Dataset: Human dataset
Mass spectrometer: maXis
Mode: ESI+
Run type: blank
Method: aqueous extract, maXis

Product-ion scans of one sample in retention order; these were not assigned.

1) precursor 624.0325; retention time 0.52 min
622.0291   100%; 540.0048   13%; 477.9883   5%; 558.0153   4%

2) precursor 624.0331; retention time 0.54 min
622.0291   100%; 540.0054   11%; 558.0140   5%; 477.9883   5%

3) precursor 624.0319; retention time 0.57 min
622.0287   100%; 540.0055   13%; 477.9888   6%; 558.0155   5%; 393.9700   4%; 475.9932   4%

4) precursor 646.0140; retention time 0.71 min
644.0089   100%; 343.1862   16%; 516.4745   15%; 207.1145   15%; 376.8649   15%; 528.6429   15%; 303.0618   14%; 491.2228   13%; 540.9667   13%; 644.2661   12%; 498.8872   12%; 582.0132   12%; 329.1844   12%; 337.1992   12%

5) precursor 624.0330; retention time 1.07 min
622.0292   100%; 540.0049   13%; 477.9878   5%; 558.0141   4%; 393.9706   4%; 475.9914   3%

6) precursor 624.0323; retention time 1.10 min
622.0293   100%; 540.0047   13%; 477.9874   6%; 558.0158   4%; 475.9925   3%

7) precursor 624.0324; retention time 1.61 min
622.0287   100%; 540.0044   12%; 477.9877   5%; 558.0149   4%; 393.9694   3%

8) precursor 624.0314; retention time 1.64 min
622.0290   100%; 540.0044   12%; 477.9881   5%; 558.0153   4%

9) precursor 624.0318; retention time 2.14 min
622.0289   100%; 540.0052   12%; 477.9877   5%; 558.0153   4%; 475.9934   3%

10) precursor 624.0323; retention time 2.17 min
622.0288   100%; 540.0050   13%; 477.9882   6%; 558.0150   4%; 393.9690   3%; 455.9857   3%; 475.9905   3%

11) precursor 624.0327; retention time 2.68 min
622.0287   100%; 540.0045   12%; 477.9881   6%; 558.0146   5%; 475.9930   3%; 393.9699   3%

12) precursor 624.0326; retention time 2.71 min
622.0290   100%; 540.0041   14%; 477.9874   5%; 558.0144   4%; 475.9915   4%; 455.9860   3%

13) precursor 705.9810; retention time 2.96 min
644.0037   100%; 645.0031   17%; 494.0246   17%; 461.5300   16%; 705.9756   15%; 602.0189   14%; 508.7877   14%; 218.9917   13%; 686.0527   13%; 361.2025   13%; 391.8601   12%; 426.8448   12%; 438.9707   12%; 458.9245   12%

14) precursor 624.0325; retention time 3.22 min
622.0292   100%; 540.0053   13%; 477.9887   5%; 558.0169   4%

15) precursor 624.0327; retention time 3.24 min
622.0287   100%; 540.0049   13%; 477.9872   5%; 558.0145   5%; 393.9687   4%; 475.9910   3%

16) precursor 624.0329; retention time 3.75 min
622.0291   100%; 540.0050   12%; 477.9883   6%; 558.0151   4%; 393.9690   3%

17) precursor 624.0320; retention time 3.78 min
622.0288   100%; 540.0051   13%; 477.9880   5%; 558.0158   4%; 475.9928   4%; 393.9698   3%

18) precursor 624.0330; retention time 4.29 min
622.0289   100%; 540.0051   11%; 477.9876   6%; 558.0159   4%; 393.9688   3%; 455.9880   3%

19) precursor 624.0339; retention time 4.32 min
622.0291   100%; 540.0050   12%; 477.9882   5%; 558.0164   5%; 393.9701   3%

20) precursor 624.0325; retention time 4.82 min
622.0289   100%; 540.0043   14%; 477.9887   6%; 558.0151   4%; 475.9949   3%; 393.9702   3%

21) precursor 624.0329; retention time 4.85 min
622.0292   100%; 540.0054   13%; 477.9887   6%; 558.0143   4%; 475.9912   4%; 393.9702   3%

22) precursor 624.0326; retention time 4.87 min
622.0289   100%; 540.0046   12%; 477.9885   6%; 558.0137   5%

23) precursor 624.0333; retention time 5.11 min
622.0290   100%; 540.0055   11%; 477.9886   5%; 558.0148   4%; 393.9690   4%; 475.9915   3%

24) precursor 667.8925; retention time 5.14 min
622.0280   100%; 623.0323   20%; 540.0030   8%; 133.0858   6%; 177.1117   5%; 558.0184   4%; 477.9886   4%; 602.0204   4%; 166.0885   3%; 624.0286   3%

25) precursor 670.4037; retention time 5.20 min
622.0264   100%; 623.0273   28%; 133.0836   21%; 177.1128   20%; 155.1000   17%; 624.0295   15%; 393.9668   15%; 102.0682   14%; 540.0042   12%; 541.0035   10%; 344.9378   9%; 168.1073   9%; 340.1516   8%; 344.0081   8%

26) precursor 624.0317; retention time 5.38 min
622.0290   100%; 540.0042   12%; 477.9872   6%; 558.0146   4%; 475.9931   4%; 393.9699   3%; 624.0312   3%

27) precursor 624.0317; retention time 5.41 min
622.0287   100%; 540.0053   14%; 477.9882   6%; 558.0155   5%; 393.9691   4%; 455.9854   3%

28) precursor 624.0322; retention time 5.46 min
622.0292   100%; 540.0054   14%; 477.9881   7%; 558.0154   5%; 475.9927   4%; 393.9696   3%; 455.9847   3%

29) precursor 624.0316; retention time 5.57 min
622.0292   100%; 540.0051   12%; 477.9871   5%; 558.0153   4%; 475.9926   4%; 393.9694   3%

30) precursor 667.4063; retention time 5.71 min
622.0270   100%; 623.0343   19%; 133.0858   13%; 540.0036   8%; 102.0656   8%; 477.9843   5%; 624.0475   4%; 177.1129   4%; 429.8238   3%

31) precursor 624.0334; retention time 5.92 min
622.0295   100%; 540.0043   15%; 477.9882   5%; 455.9866   4%; 558.0159   4%; 393.9694   4%; 624.0327   3%

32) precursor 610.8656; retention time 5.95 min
133.0849   100%; 177.1117   31%; 102.0676   21%; 146.0925   20%; 609.3345   20%; 199.1292   14%; 226.1624   14%; 111.0707   14%; 147.0337   14%; 155.1002   14%; 266.1608   14%; 117.0892   13%; 124.0839   13%; 429.9764   13%

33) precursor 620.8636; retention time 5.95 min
540.0052   100%; 477.9870   47%; 455.9861   30%; 558.0149   29%; 475.9933   29%; 393.9679   25%; 541.0067   22%; 413.9761   18%; 415.9701   16%; 331.9521   14%; 289.9429   11%; 351.9585   10%; 353.9551   7%; 133.0837   7%

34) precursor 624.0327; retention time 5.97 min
622.0289   100%; 540.0051   12%; 477.9879   5%; 558.0154   4%; 475.9926   4%; 393.9697   3%

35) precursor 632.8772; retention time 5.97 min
133.0850   100%; 124.0804   27%; 102.0685   22%; 146.0921   21%; 111.0707   17%; 177.1128   16%; 199.1295   15%; 103.0704   13%; 360.8178   13%; 144.0762   12%; 223.1800   12%; 201.1341   11%; 326.9600   11%; 125.0220   11%

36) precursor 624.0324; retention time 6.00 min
622.0293   100%; 540.0049   13%; 477.9881   5%; 558.0159   4%; 455.9881   3%; 393.9693   3%; 475.9930   3%

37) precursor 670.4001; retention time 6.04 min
622.0294   100%; 177.1112   70%; 102.0658   63%; 133.0857   51%; 623.0361   46%; 124.0788   41%; 166.0891   30%; 146.0924   19%; 168.1033   19%; 265.1596   19%; 623.0859   19%; 540.0015   15%; 624.0218   15%; 175.0946   12%

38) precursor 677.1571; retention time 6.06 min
133.0859   100%; 124.0801   40%; 146.0933   34%; 177.1097   31%; 102.0665   22%; 155.0945   20%; 178.1165   16%; 166.0941   15%; 199.1254   13%; 144.0746   12%; 168.1056   12%; 221.1380   12%; 218.1164   8%; 131.0660   8%

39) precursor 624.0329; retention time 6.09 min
622.0291   100%; 540.0055   12%; 477.9879   5%; 475.9918   3%; 455.9857   3%; 558.0156   3%

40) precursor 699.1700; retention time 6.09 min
133.0849   100%; 177.1108   79%; 102.0668   71%; 124.0796   58%; 146.0939   46%; 155.0995   28%; 309.1904   18%; 125.0821   17%; 168.1051   17%; 115.0735   15%; 131.0684   15%; 175.0965   15%; 203.1265   14%; 190.1173   13%

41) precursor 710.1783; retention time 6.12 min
133.0852   100%; 102.0659   98%; 177.1123   91%; 124.0794   33%; 155.0971   31%; 117.0902   28%; 168.1009   21%; 166.0901   20%; 111.0707   16%; 134.0915   15%; 146.0946   15%; 162.0459   14%; 316.3723   12%; 159.0998   12%

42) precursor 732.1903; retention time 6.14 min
133.0846   100%; 146.0935   73%; 177.1107   72%; 102.0662   63%; 124.0794   62%; 155.0978   25%; 117.0899   23%; 159.1009   22%; 221.1360   18%; 144.0765   16%; 166.0908   14%; 111.0707   14%; 142.0914   13%; 168.1054   13%

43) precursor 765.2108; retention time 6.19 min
133.0850   100%; 177.1118   85%; 102.0666   48%; 124.0801   46%; 221.1369   33%; 146.0924   27%; 144.0794   13%; 175.0946   12%; 134.0867   12%; 155.0979   12%; 695.9714   12%; 309.1870   12%; 117.0893   11%; 540.1780   11%

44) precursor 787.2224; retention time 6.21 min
133.0849   100%; 177.1113   85%; 102.0668   60%; 124.0807   50%; 146.0932   22%; 155.0975   19%; 221.1385   19%; 168.1061   18%; 131.0682   16%; 175.0960   14%; 159.1015   10%; 117.0902   10%; 178.1143   10%; 167.0446   10%

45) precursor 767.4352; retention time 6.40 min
133.0806   100%; 177.1055   93%; 124.0748   46%; 146.0876   30%; 144.0708   29%; 102.0629   26%; 190.1141   21%; 178.1066   17%; 155.0934   16%; 188.0991   15%; 221.1310   14%; 265.1502   14%; 166.0845   13%; 117.0858   12%

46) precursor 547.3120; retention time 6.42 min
133.0819   100%; 102.0623   44%; 177.1073   37%; 124.0757   33%; 221.1327   18%; 146.0856   13%; 164.0936   13%; 152.0526   13%; 126.0428   13%; 114.8759   13%; 186.8224   12%; 281.0638   12%; 296.9305   12%; 329.6857   11%

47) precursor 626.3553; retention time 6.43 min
623.0103   100%; 624.0104   49%; 539.9866   14%; 540.9859   10%; 603.0011   9%; 541.9856   8%; 476.9766   8%; 478.9695   8%; 151.0493   8%; 133.0796   8%; 155.0947   8%; 622.0076   8%; 624.0807   7%; 233.0572   6%

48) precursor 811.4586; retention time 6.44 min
177.1054   100%; 133.0819   79%; 155.0934   65%; 102.0622   65%; 124.0742   63%; 146.0867   51%; 144.0707   50%; 190.1106   43%; 622.0025   37%; 199.0855   28%; 137.0612   23%; 724.3367   22%; 790.4218   22%; 276.1469   21%

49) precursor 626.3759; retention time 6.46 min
623.0322   100%; 624.0302   47%; 541.0096   14%; 542.0205   11%; 413.9727   10%; 559.0146   8%; 177.1104   7%; 289.9479   7%; 232.1231   7%; 478.9959   6%; 188.1035   6%; 477.9934   6%; 168.1035   6%; 540.0028   6%

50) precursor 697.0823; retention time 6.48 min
133.0858   100%; 102.0671   85%; 177.1133   79%; 124.0802   65%; 146.0928   44%; 221.1398   30%; 144.0760   29%; 137.0567   22%; 263.1470   21%; 283.1738   21%; 155.0979   21%; 168.1054   20%; 131.0715   20%; 239.1561   19%

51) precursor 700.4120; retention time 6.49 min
133.0847   100%; 177.1111   66%; 146.0920   60%; 102.0658   46%; 124.0797   40%; 168.1065   40%; 131.0690   36%; 644.0199   32%; 155.0967   29%; 144.0774   28%; 175.0954   27%; 199.1264   26%; 166.0865   22%; 120.0589   15%

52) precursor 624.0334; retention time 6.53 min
622.0292   100%; 540.0056   12%; 477.9897   6%; 558.0145   4%

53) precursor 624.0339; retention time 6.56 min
622.0293   100%; 540.0059   12%; 477.9888   6%; 558.0174   4%; 475.9926   4%; 393.9707   3%

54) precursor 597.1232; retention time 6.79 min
299.0586   100%; 281.0486   45%; 317.0729   26%; 393.0413   19%; 282.0511   17%; 301.0565   11%; 177.1081   11%; 269.0340   10%; 333.0425   9%; 189.0189   9%; 233.0127   9%; 131.0594   8%; 133.0862   8%; 476.8235   8%

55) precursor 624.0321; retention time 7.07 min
622.0290   100%; 540.0050   12%; 477.9872   6%; 558.0170   5%; 475.9928   4%; 393.9698   3%

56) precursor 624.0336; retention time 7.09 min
622.0291   100%; 540.0049   14%; 477.9889   5%; 558.0161   4%; 475.9925   4%; 393.9696   3%

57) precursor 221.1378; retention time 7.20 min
149.0239   100%; 136.9288   20%; 163.0773   14%; 128.0616   13%; 150.0329   13%; 82.0873   12%; 171.0909   11%; 128.9833   11%; 124.9917   10%; 187.8630   10%; 171.0285   9%; 140.9848   8%; 204.9068   8%; 194.9191   8%

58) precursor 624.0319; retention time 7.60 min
622.0292   100%; 540.0050   15%; 558.0158   6%; 477.9885   6%; 393.9695   4%; 624.0317   3%; 475.9915   3%

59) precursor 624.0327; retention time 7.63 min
622.0289   100%; 540.0047   17%; 477.9884   6%; 558.0156   5%; 393.9691   4%; 475.9934   3%; 455.9856   3%

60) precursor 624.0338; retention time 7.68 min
622.0294   100%; 540.0054   12%; 477.9891   6%; 558.0156   4%; 393.9691   4%; 455.9869   3%

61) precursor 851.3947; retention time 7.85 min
437.1923   100%; 438.2014   21%; 373.3242   17%; 569.2719   14%; 681.9940   14%; 136.0835   14%; 251.1753   13%; 787.7610   13%; 707.3815   12%; 158.0927   11%; 420.9158   11%; 490.9995   11%; 198.0872   11%; 183.1093   11%

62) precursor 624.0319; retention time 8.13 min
622.0295   100%; 540.0054   14%; 477.9897   5%; 558.0164   5%; 393.9705   4%; 475.9926   3%

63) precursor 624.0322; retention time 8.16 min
622.0289   100%; 540.0055   15%; 477.9884   7%; 558.0157   5%; 455.9875   4%; 393.9696   3%; 475.9940   3%

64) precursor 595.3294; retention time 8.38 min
335.1531   100%; 317.1402   72%; 353.1620   51%; 336.1545   38%; 354.1643   34%; 595.3245   32%; 133.0835   17%; 318.1469   15%; 337.2086   14%; 539.2699   14%; 540.2685   13%; 416.1137   13%; 338.2159   13%; 401.2224   12%

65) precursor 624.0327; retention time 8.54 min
622.0295   100%; 540.0065   13%; 477.9882   5%; 558.0163   4%; 393.9689   4%; 475.9936   4%; 455.9879   3%

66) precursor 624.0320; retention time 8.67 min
622.0295   100%; 540.0040   14%; 477.9886   7%; 558.0159   4%

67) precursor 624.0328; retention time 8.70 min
622.0287   100%; 540.0049   14%; 477.9887   6%; 393.9701   4%; 475.9915   4%; 558.0158   4%; 415.9706   3%; 455.9873   3%

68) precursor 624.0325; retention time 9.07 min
622.0291   100%; 540.0048   14%; 477.9894   6%; 558.0161   5%; 393.9705   4%; 475.9923   3%; 455.9861   3%; 624.0302   3%

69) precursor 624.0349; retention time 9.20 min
622.0289   100%; 540.0057   14%; 477.9889   6%; 558.0167   4%; 475.9932   3%; 393.9709   3%; 455.9848   3%

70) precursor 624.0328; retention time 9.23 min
622.0294   100%; 540.0060   13%; 477.9893   6%; 558.0150   4%; 475.9940   4%; 455.9859   4%; 393.9687   3%

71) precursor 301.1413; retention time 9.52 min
301.1396   100%; 107.0876   13%; 258.2593   12%; 168.0006   12%; 206.0695   12%; 207.1266   12%; 238.8123   12%; 158.0578   12%; 213.0762   11%; 234.0717   11%; 281.1608   11%; 259.1258   11%; 283.1441   10%; 219.9405   10%

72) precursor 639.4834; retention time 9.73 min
339.2203   100%; 357.2319   37%; 375.2381   35%; 301.1350   25%; 343.2234   24%; 321.2091   19%; 356.2079   19%; 355.2133   18%; 373.2177   18%; 340.2219   16%; 470.1244   15%; 414.1131   14%; 372.0544   13%; 337.2110   13%

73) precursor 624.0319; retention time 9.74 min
622.0288   100%; 540.0047   14%; 558.0146   6%; 477.9879   5%; 393.9709   3%; 475.9915   3%

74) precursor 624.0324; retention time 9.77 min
622.0287   100%; 540.0049   11%; 477.9888   5%; 558.0168   4%; 393.9691   3%

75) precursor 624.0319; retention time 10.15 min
622.0292   100%; 540.0055   13%; 477.9873   7%; 558.0170   4%; 393.9701   3%

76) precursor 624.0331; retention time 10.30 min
622.0291   100%; 540.0049   15%; 477.9890   7%; 455.9864   5%; 558.0169   5%; 393.9705   4%; 475.9937   4%; 413.9764   3%; 624.0319   3%

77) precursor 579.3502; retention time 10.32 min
579.3490   100%; 301.1429   15%; 366.9192   13%; 229.0086   13%; 345.0643   13%; 312.1548   12%; 469.1937   12%; 302.1315   11%; 278.8592   11%; 429.4703   11%; 288.9568   11%; 397.0448   11%; 155.0262   11%; 158.9613   11%

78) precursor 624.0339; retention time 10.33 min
622.0295   100%; 540.0059   14%; 477.9888   6%; 558.0171   5%; 455.9861   4%; 393.9703   4%; 475.9924   4%

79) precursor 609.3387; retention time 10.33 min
609.3381   100%; 184.8891   17%; 581.2628   9%; 286.8691   9%; 429.8164   9%; 607.3187   9%; 289.9917   9%; 218.9365   8%; 227.1264   8%; 433.7444   8%; 480.1592   8%; 542.0836   8%; 491.0709   8%; 248.0007   8%

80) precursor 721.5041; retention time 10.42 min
721.5021   100%; 562.8175   19%; 110.0760   16%; 196.0282   16%; 130.0490   16%; 178.8870   15%; 637.0942   15%; 340.7872   15%; 168.9683   15%; 339.1087   15%; 267.1708   14%; 435.2819   14%; 160.0132   14%; 512.7702   14%

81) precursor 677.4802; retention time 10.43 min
677.4769   100%; 301.1524   9%; 243.0858   9%; 495.0606   8%; 315.0026   7%; 95.0833   7%; 499.8309   7%; 510.0146   7%; 525.0543   7%; 159.0641   6%; 200.9034   6%; 257.2000   6%; 397.1915   6%; 394.1430   6%

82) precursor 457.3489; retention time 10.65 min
457.3465   100%; 288.8622   10%; 184.0737   9%; 247.0344   9%; 148.0335   9%; 454.3936   8%; 213.1343   8%; 254.9924   8%; 339.2200   8%; 290.9945   8%; 300.9523   8%; 313.0018   8%; 241.1618   7%; 174.9856   7%

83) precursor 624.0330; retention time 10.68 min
622.0292   100%; 540.0046   13%; 558.0185   5%; 477.9888   5%; 393.9731   3%; 455.9863   3%

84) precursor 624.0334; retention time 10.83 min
622.0289   100%; 540.0063   13%; 558.0165   5%; 477.9905   5%; 475.9934   3%; 455.9863   3%; 393.9715   3%

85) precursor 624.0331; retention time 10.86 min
622.0291   100%; 540.0048   15%; 477.9888   6%; 558.0173   5%; 393.9715   4%; 413.9758   3%; 475.9917   3%; 455.9875   3%

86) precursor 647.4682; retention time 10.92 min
647.4684   100%; 327.2193   10%; 477.2365   9%; 306.1330   9%; 482.5052   8%; 469.9089   8%; 236.0648   8%; 570.1880   8%; 196.9727   7%; 250.1936   7%; 464.7867   7%; 492.9618   7%; 128.9472   7%; 328.1693   7%

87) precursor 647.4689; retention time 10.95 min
647.4684   100%; 44.9868   10%; 155.1747   10%; 473.1807   10%; 427.2650   9%; 465.7857   9%; 175.0974   9%; 283.0939   9%; 645.5251   9%; 255.8818   9%; 385.2864   9%; 184.9755   8%; 467.5119   8%; 241.1186   8%

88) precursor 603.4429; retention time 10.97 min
603.4413   100%; 601.6962   9%; 162.0461   6%; 346.8240   6%; 157.0971   6%; 422.7901   6%; 306.7698   5%; 601.4037   5%; 295.2074   5%; 515.8306   5%; 372.7448   5%; 314.9847   5%; 444.7669   5%; 207.0665   5%

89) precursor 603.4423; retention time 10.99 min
603.4439   100%; 505.3419   11%; 330.9732   10%; 117.0894   10%; 565.3948   10%; 133.0835   10%; 157.1221   9%; 350.6586   8%; 410.8633   8%; 534.0285   8%; 351.2619   8%; 301.1438   7%; 313.1922   7%; 181.8984   7%

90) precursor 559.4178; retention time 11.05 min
559.4153   100%; 432.0485   11%; 176.9848   10%; 253.0439   10%; 483.5842   10%; 262.8893   9%; 415.1086   9%; 423.3092   9%; 281.8477   9%; 391.1708   9%; 182.9079   9%; 250.9424   9%; 279.1412   9%; 201.0216   8%

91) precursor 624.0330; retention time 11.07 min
622.0291   100%; 540.0048   15%; 477.9887   5%; 558.0132   4%; 393.9698   4%; 455.9861   3%; 475.9927   3%; 624.0324   3%
